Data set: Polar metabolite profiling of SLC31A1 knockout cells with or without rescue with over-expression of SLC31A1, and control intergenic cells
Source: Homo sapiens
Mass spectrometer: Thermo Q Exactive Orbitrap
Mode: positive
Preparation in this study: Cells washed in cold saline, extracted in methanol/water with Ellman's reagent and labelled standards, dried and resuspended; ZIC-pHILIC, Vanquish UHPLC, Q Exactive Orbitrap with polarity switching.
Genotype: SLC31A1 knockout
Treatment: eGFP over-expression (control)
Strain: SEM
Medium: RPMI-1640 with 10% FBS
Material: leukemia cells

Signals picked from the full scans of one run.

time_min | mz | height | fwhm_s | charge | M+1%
1.01 | 117.066 | 2.2e6 | 6 | - | -
1.01 | 131.081 | 1.5e6 | 6 | - | -
1.01 | 158.092 | 1.1e6 | 6 | - | -
1.01 | 223.119 | 9.4e5 | 8 | - | -
1.01 | 185.103 | 7.6e5 | 6 | - | -
1.01 | 172.108 | 7.3e5 | 6 | - | -
1.01 | 233.114 | 7.2e5 | 6 | - | -
1.01 | 250.130 | 7.0e5 | 6 | - | -
1.01 | 89.071 | 6.8e5 | 6 | - | -
1.01 | 210.099 | 6.4e5 | 6 | - | -
1.01 | 238.130 | 6.4e5 | 6 | - | -
1.01 | 75.055 | 6.2e5 | 6 | - | -
1.01 | 101.107 | 5.4e5 | 9 | - | -
1.01 | 227.114 | 5.2e5 | 6 | - | -
1.01 | 273.146 | 4.9e5 | 6 | - | -
1.01 | 198.099 | 4.8e5 | 6 | - | -
1.01 | 263.125 | 4.8e5 | 6 | - | -
1.01 | 212.114 | 4.7e5 | 6 | - | -
1.01 | 103.050 | 4.3e5 | 6 | - | -
1.01 | 275.125 | 4.2e5 | 8 | - | -
1.01 | 225.135 | 4.1e5 | 11 | - | -
1.01 | 186.124 | 4.1e5 | 8 | - | -
1.01 | 226.130 | 4.1e5 | 9 | - | -
1.01 | 196.083 | 3.6e5 | 9 | - | -
1.01 | 147.076 | 3.4e5 | 12 | - | -
1.01 | 160.072 | 3.2e5 | 9 | - | -
1.01 | 164.118 | 3.0e5 | 12 | - | -
1.01 | 274.130 | 2.8e5 | 6 | - | -
1.03 | 199.217 | 2.8e5 | 59 | - | -
1.06 | 194.117 | 3.8e5 | 16 | - | -
1.25 | 117.066 | 1.9e6 | 7 | - | -
1.25 | 89.071 | 7.4e5 | 7 | - | -
1.25 | 252.145 | 2.3e5 | 8 | - | -
1.28 | 194.117 | 4.0e5 | 10 | - | -
1.33 | 119.081 | 2.5e6 | 18 | - | -
1.33 | 86.079 | 9.8e5 | 10 | - | -
1.33 | 188.024 | 2.8e5 | 10 | - | -
1.39 | 101.035 | 3.2e5 | 20 | - | -
1.41 | 175.098 | 3.1e6 | 6 | - | -
1.41 | 114.066 | 3.1e6 | 6 | - | -
